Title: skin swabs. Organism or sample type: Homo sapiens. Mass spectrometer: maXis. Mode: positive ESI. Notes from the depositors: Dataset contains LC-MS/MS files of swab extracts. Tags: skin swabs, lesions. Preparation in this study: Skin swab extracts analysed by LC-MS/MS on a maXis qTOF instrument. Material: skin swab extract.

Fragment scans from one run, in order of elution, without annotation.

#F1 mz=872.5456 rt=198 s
strong (>30%): 872.5471 133.0870
medium (5-30%): 855.5032 831.4073 740.9900 667.9901 566.2164 228.1270 223.1544 221.1395

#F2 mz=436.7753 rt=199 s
strong (>30%): 428.2647 284.1755 243.1419 228.1194 221.1375 177.1132 163.0560 147.0657 133.0877 87.0468

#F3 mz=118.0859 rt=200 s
strong (>30%): 118.0840
medium (5-30%): 117.0546

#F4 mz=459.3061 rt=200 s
strong (>30%): 457.7348 457.2394 221.1351 177.1119 133.0859 89.0578
medium (5-30%): 309.1861 295.9594 263.1620 117.0929

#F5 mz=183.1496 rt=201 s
strong (>30%): 183.1523 156.1373 97.9667
medium (5-30%): 161.0961 159.9687 143.0943 141.9726 141.9573 111.9894
weak (<5%): 135.1144

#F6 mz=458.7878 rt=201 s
strong (>30%): 177.1113 133.0847 131.0704 89.0608
medium (5-30%): 450.2828 395.2137 327.2162 287.1775 200.0647 146.0927

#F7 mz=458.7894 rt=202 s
strong (>30%): 450.2766 133.0853
medium (5-30%): 441.2648 415.1089 243.1512 188.1002 177.1137 103.0387 101.0632 87.0416

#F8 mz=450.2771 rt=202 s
strong (>30%): 450.2775 254.0332 177.1249 89.0575
medium (5-30%): 443.7599 423.7440 413.1868 222.1370 221.1373 138.0902

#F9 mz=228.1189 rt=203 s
strong (>30%): 228.1165
medium (5-30%): 186.9538 145.9255

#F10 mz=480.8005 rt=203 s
strong (>30%): 295.1734 210.1143 177.1127 133.0823 89.0612
medium (5-30%): 478.2339 450.8806 243.1582 221.1413 188.1009

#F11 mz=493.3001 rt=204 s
strong (>30%): 493.2997
medium (5-30%): 491.2978 483.2903 475.2212 254.1467 237.0746 193.0499 177.1136 133.0872 89.0599

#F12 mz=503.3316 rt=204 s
strong (>30%): 487.2402 485.2973 369.2393 323.1275 299.0246 278.0746 258.1268 225.1058 177.1091 117.0937

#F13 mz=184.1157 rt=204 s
strong (>30%): 184.1176 159.9685 143.0880 141.9570
medium (5-30%): 177.9592 162.1063 140.9813 125.0290 97.9674 75.0238

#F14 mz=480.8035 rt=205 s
strong (>30%): 478.2593 472.7917 296.2023 266.1730 228.1254 177.1101 175.0980 134.0921 133.0801 103.0404

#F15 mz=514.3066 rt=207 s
strong (>30%): 512.1779 505.2907 349.1769 252.1671 243.1469 192.1320 177.1137 168.0970 133.0872 89.0610

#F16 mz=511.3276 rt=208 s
strong (>30%): 509.2617 502.8145 474.7918 333.0665 287.1698 283.1478 217.1040 133.0877 103.0396 89.0619

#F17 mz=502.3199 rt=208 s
strong (>30%): 502.3236 486.2887 333.0592 327.1948 263.1476 177.1130 148.0670 133.0835 117.0587 103.0384

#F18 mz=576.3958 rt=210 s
strong (>30%): 576.3998 561.3706 559.3798 177.1115 133.0835
medium (5-30%): 561.3201 561.2729 474.0450 377.2556 252.8723

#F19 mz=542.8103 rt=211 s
strong (>30%): 541.2278 235.1183 133.0857 89.0605
medium (5-30%): 535.2722 498.4742 469.1463 326.2151 217.0819 134.0880

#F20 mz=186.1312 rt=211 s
strong (>30%): 186.1293 163.1162 145.1062
medium (5-30%): 167.0113 164.1130 163.9458 127.0942 117.9338 102.9428 99.0615

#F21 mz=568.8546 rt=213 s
strong (>30%): 567.3083 567.1741 566.2691 177.1106 133.0866 89.0638
medium (5-30%): 547.3566 483.2293 169.0151 97.0628

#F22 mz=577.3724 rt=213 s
strong (>30%): 569.8699 568.8456 559.3688 237.0737 193.0463 177.1083 166.0898 133.0854
medium (5-30%): 569.3572 194.0525

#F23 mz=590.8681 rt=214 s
strong (>30%): 221.1355 193.0453 177.1111 133.0853 89.0620
medium (5-30%): 589.3007 331.2261 206.1372 131.0691 87.0435

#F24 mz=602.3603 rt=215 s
strong (>30%): 599.8730 599.3862 593.8462 590.8630 177.1099 133.0885 89.0631
medium (5-30%): 221.1391 206.1506 90.0639

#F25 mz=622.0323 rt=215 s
strong (>30%): 622.0279
medium (5-30%): 620.4177 612.8758 607.2965 603.3885 237.0780 221.1396 193.0469 177.1135 133.0852

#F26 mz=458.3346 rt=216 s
strong (>30%): 441.3062
medium (5-30%): 458.3297 456.3134 422.2783 249.1700 230.1464 209.1394 205.1441 133.0858 103.0774

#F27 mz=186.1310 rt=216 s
strong (>30%): 186.1297 181.1217 163.1119 158.1124 145.1084 143.0846 140.9963 135.9418 127.0940
medium (5-30%): 128.0963

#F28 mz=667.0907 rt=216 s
strong (>30%): 622.0245
medium (5-30%): 664.4482 623.0385 583.1472 520.0135 485.3008 373.9610 333.1366 290.9281 265.9447

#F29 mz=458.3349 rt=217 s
strong (>30%): 458.3292 456.3451 456.2778 441.2984 379.1792 373.1710 259.2164 239.9818 217.1222 205.1516

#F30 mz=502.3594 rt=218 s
strong (>30%): 502.3621 485.3314 103.0745
medium (5-30%): 486.3331 394.2461 381.1099 263.1853 207.1030 143.1067 89.0648

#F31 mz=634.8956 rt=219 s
strong (>30%): 265.1650 133.0865
medium (5-30%): 391.1439 337.1398 287.1064 281.1026 221.1488 177.1139 163.0950 103.0756

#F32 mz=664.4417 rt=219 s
strong (>30%): 622.0283 133.0855
medium (5-30%): 623.0284 413.9809 267.9481 229.9286 228.1259 221.1405 193.0489 177.1117

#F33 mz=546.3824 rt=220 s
strong (>30%): 546.3834 529.3660
medium (5-30%): 544.4874 530.3524 454.9187 295.2047 235.1497 223.1319 205.1381 147.1020

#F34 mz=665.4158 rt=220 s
strong (>30%): 622.0259
medium (5-30%): 665.4169 623.0320 352.7328 329.1882 325.1219 262.1439 237.0757 162.0112 131.0863

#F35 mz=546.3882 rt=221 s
strong (>30%): 546.3829 529.3531
medium (5-30%): 530.3636 529.4000 333.1941 321.2374 191.1296 147.1089 103.0740 89.0616

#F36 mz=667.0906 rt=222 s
strong (>30%): 622.0276
medium (5-30%): 623.0271 622.1166 538.3101 393.9743 325.1273 295.1812 269.9023 235.1160 133.0844

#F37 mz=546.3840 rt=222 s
strong (>30%): 546.3859 530.3615 529.3575
medium (5-30%): 544.3691 533.2980 233.0447 191.1270 147.1049 130.0869 115.9629

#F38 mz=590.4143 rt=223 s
strong (>30%): 590.4163 573.3770
medium (5-30%): 588.3925 498.1458 424.7367 297.1016 228.1240 177.1134 147.1069 104.0803

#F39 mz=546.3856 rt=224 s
strong (>30%): 546.3808 529.3654 133.0823
medium (5-30%): 376.2014 311.8159 274.9673 260.1207 133.9750 105.0924 101.0609

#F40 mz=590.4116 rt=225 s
strong (>30%): 590.4174 573.3829
medium (5-30%): 574.3928 446.2054 364.1895 191.1340 171.0602 161.1198 145.0999 133.0850

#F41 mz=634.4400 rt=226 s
strong (>30%): 634.4358
medium (5-30%): 617.4217 519.6013 307.2131 263.1817 235.1611 189.1077 133.0853 103.0812 89.0601

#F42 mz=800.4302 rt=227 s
strong (>30%): 800.4260 237.0776 193.0471
medium (5-30%): 783.4058 579.0121 375.1916 281.1179 281.0979 238.0819 195.0603

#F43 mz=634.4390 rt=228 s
strong (>30%): 634.4348
medium (5-30%): 632.4169 619.4319 617.4047 453.3015 234.1432 205.1414 147.0995 133.0921 101.0612

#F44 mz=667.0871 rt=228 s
strong (>30%): 622.0278
medium (5-30%): 623.1946 623.0297 503.2087 466.2017 393.9845 353.2318 303.1623 227.9233 225.9238

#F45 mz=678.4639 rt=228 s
strong (>30%): 678.4578 661.4204 659.9359 622.2885 555.6006 513.1088 354.8647 261.1123 177.1104 134.0905

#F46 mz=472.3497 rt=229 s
strong (>30%): 472.3441 456.3337 455.3136 161.1176
medium (5-30%): 455.1790 337.2012 269.0871 247.1085 117.0788 103.0784

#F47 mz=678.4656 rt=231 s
strong (>30%): 678.4584 133.0849
medium (5-30%): 676.4252 665.3660 638.9818 629.8007 374.1959 369.1208 205.1427 89.0619

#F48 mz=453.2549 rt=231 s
strong (>30%): 392.2224 381.1331 350.1685 306.1481 305.1417 249.1100 193.0465 149.0200 133.0837 119.1060

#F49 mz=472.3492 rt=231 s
strong (>30%): 472.3476 455.3235
medium (5-30%): 455.2365 454.1570 413.2579 175.1042 145.0829 118.0949 117.0868 104.0765

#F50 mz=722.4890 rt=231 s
strong (>30%): 705.4557 655.0209 597.0725 490.3684 374.9548 359.1372 235.1490 228.1241 133.0933 100.1111

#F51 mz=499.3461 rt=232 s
strong (>30%): 297.0719 288.1266 279.8092 277.2070 219.1741 205.1412 175.1369 161.1133 147.1002 117.0899

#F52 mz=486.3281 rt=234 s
strong (>30%): 486.3307 469.3051 193.0505 133.0863 101.0597
medium (5-30%): 270.0709 237.0781 218.0992 213.7844 168.1099

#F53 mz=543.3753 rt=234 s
strong (>30%): 498.3227 467.1526 459.2475 332.0241 325.2128 321.9743 249.1675 163.0998 133.0862 103.0751

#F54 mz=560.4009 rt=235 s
strong (>30%): 560.4046 543.3759 219.1839
medium (5-30%): 558.6068 558.3017 318.7654 307.2132 210.1171 191.1223 147.0995

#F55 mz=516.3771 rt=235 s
strong (>30%): 516.3738 514.3636 513.2650 499.3477 464.7844 455.1000 293.0468 228.1225 193.0473
medium (5-30%): 198.1286

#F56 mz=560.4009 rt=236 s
strong (>30%): 560.4019 543.3770 228.1221 205.1410 133.0880 101.0604
medium (5-30%): 543.1279 482.2364 198.8982 103.0737

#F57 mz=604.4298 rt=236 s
strong (>30%): 604.4295
medium (5-30%): 588.4434 588.4110 587.3972 573.6885 351.2289 134.0867 133.0854 103.0372 89.0561

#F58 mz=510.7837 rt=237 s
strong (>30%): 237.0735 193.0479
medium (5-30%): 510.7783 316.1292 308.0688 281.2084 228.2298 221.1383 220.0609 210.2194

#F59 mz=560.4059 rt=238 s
strong (>30%): 558.3262 544.3776 543.3690 375.2054 354.2114 219.1627 147.1027 114.0585 103.0764 87.0484

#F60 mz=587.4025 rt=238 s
strong (>30%): 375.4471 365.2430 349.1728 343.9789 251.1581 249.1794 235.1529 228.1194 181.0609 147.1046

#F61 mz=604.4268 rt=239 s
strong (>30%): 604.4270 602.4058 587.3921
medium (5-30%): 588.4025 508.3675 205.1461 133.0871 117.0885 103.0735 101.0596

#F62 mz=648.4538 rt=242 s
strong (>30%): 648.4482
medium (5-30%): 646.4327 633.4268 519.5670 400.9383 362.8497 222.0982 147.1039 101.0733 89.0594

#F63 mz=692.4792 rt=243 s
strong (>30%): 692.4785 133.0859
medium (5-30%): 690.4499 674.4120 649.4161 554.0420 379.2371 354.1559 177.1124 135.0894

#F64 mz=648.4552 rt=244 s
strong (>30%): 648.4488 646.4210 427.1454 271.0768 237.1904 227.0934 193.0506 177.1103 176.1091 117.0534

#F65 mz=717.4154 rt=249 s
strong (>30%): 361.1988 237.0710 193.0490 149.0346
medium (5-30%): 699.3385 698.4431 351.0245 262.1146 175.0869 136.0741

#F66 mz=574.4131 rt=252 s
strong (>30%): 574.4142 557.3898 415.0240 393.2209 292.8430 205.1404 133.0808 103.0740 102.0668 101.0597

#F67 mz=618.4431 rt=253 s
strong (>30%): 618.4397 540.0085 331.9507 249.1719 177.1138 101.0595
medium (5-30%): 616.4296 351.9614 287.9466 187.9479

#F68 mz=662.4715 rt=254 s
strong (>30%): 662.4648
medium (5-30%): 660.4523 643.8551 640.3669 628.2788 627.3309 622.0298 367.2400 365.2603 251.1332

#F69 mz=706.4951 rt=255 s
strong (>30%): 706.4938
medium (5-30%): 689.4543 676.0238 279.1996 253.2057 189.1052 178.1190 147.1023 133.0872 89.0656

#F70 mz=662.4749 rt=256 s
strong (>30%): 662.4722 660.4515
medium (5-30%): 645.4413 341.1472 323.2276 193.0397 147.0993 133.1062 89.0599 87.0458

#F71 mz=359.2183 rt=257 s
strong (>30%): 359.2132 341.2107 340.1942 319.2267 299.1592 273.2219 82.0274
medium (5-30%): 295.9495 193.0419 151.0953

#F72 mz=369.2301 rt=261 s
strong (>30%): 323.0867 305.0698 259.1250
medium (5-30%): 334.2028 333.2034 257.1057 217.1222 207.1015 184.0200 159.0775

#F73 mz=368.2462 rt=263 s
strong (>30%): 331.1778 323.0761 287.1943 260.1259 259.1164 93.0749
medium (5-30%): 318.8831 269.1878 181.0961 105.0673

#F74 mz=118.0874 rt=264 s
strong (>30%): 118.0848
medium (5-30%): 111.9526
weak (<5%): 112.1089

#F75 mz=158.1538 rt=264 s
strong (>30%): 158.1520
medium (5-30%): 83.0871

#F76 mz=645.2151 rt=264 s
strong (>30%): 645.2133 133.0914 80.0626
medium (5-30%): 639.0099 600.2991 540.1998 499.9041 335.1394 333.1579 131.0711

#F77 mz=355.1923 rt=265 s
strong (>30%): 355.1879
medium (5-30%): 337.2277 337.1917 310.2099 274.2157 271.1667 265.1864 253.1947 228.1234 181.0859

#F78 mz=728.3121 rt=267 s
strong (>30%): 728.3145 726.4708 725.4633 429.1100 386.0868 385.0921 133.0824
medium (5-30%): 719.7322 711.3076 615.3279

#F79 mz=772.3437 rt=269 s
strong (>30%): 770.4992 769.4837
medium (5-30%): 770.5766 755.3033 625.3844 466.8738 430.1005 385.0901 373.1707 367.1779

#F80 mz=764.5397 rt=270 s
strong (>30%): 764.5355
medium (5-30%): 727.4674 648.1268 601.7575 397.1968 228.1124 189.1461 175.0997 131.0682 89.0605

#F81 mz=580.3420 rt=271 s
strong (>30%): 229.1199 228.1205 193.0492 133.0882
medium (5-30%): 457.7641 375.2125 281.1001 237.0712 189.0458 177.1082

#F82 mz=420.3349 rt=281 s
strong (>30%): 420.3313
medium (5-30%): 405.3378 385.0517 376.3018 375.2774 293.1351 292.9538 285.1637 206.1426 141.9552

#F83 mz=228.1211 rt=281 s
strong (>30%): 228.1185
medium (5-30%): 187.0738 184.0746

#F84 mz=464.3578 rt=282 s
strong (>30%): 464.3532
medium (5-30%): 412.2551 301.1270 296.1647 271.2598 270.2447 268.2319 250.1677 103.0794 89.0638

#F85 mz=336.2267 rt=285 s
strong (>30%): 334.2952 273.2266 271.2031
medium (5-30%): 319.2244 301.2176 286.2741 273.2003 255.2106 159.1194 147.0806

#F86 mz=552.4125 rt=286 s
strong (>30%): 552.4105 228.1209 206.0566 177.1137
medium (5-30%): 452.2599 378.1170 345.2053 342.2177 320.2078 191.1316

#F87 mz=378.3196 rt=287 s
strong (>30%): 378.3213
medium (5-30%): 376.3424 376.3043 375.7719 330.2980 311.1277 283.1075 273.2232 168.1109 167.0928

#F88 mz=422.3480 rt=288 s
strong (>30%): 422.3448
medium (5-30%): 420.3700 383.1567 380.1947 331.3014 316.2945 286.2783 257.1923 252.1460 87.0461

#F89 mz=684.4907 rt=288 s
strong (>30%): 684.4854 345.2010
medium (5-30%): 470.3028 386.2280 361.1749 360.2278 359.2197 346.2018 177.1134 133.0865

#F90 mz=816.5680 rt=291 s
strong (>30%): 816.5677 814.5007
medium (5-30%): 812.9850 801.4927 478.6940 385.0914 357.1994 320.2000 193.0064 103.0406

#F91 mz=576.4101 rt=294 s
strong (>30%): 576.4086 408.2232
medium (5-30%): 573.8169 488.3574 410.2340 407.2120 400.2983 399.2968 287.1591 87.0470

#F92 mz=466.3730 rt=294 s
strong (>30%): 466.3707 464.3501
medium (5-30%): 418.3471 413.3096 403.2014 308.2302 247.1537 224.2031 201.1629 103.0752

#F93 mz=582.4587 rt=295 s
strong (>30%): 582.4557
medium (5-30%): 432.3683 388.3446
weak (<5%): 389.3407 375.2176 344.3203 300.2902 278.1975 256.2650 133.0879

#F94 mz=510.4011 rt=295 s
strong (>30%): 510.3968
medium (5-30%): 468.1506 445.2723 377.1818 366.1470 329.2464 306.1481 276.9753 242.2419 103.0761

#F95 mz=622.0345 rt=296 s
strong (>30%): 622.0272
medium (5-30%): 620.4287 540.0137 475.9936 452.2465 274.9247 133.0871
weak (<5%): 444.3366 206.0562 177.1116

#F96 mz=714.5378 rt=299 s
strong (>30%): 714.5319 228.1203
medium (5-30%): 711.4415 606.3323 476.4001 441.2700 275.8023 193.0493 177.1106 133.0818

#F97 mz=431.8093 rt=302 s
strong (>30%): 425.1964 396.1893 385.1555 383.2957 348.2616 333.3045 232.0720 229.1179 228.1211 101.0586

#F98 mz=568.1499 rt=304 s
strong (>30%): 422.0326 385.0903 357.2028 286.1758 284.1045 283.1338 242.2112 193.0435 117.0883 87.0434

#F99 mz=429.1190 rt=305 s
strong (>30%): 429.1140 385.0913
medium (5-30%): 386.0994 341.0636 281.0936 237.0686 194.0509 193.0487 149.0271
weak (<5%): 297.0380

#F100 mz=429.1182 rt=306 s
strong (>30%): 429.1175 385.0909
medium (5-30%): 403.0943 386.2947 386.0990 264.1161 228.2010 201.0274 193.0525 87.0501
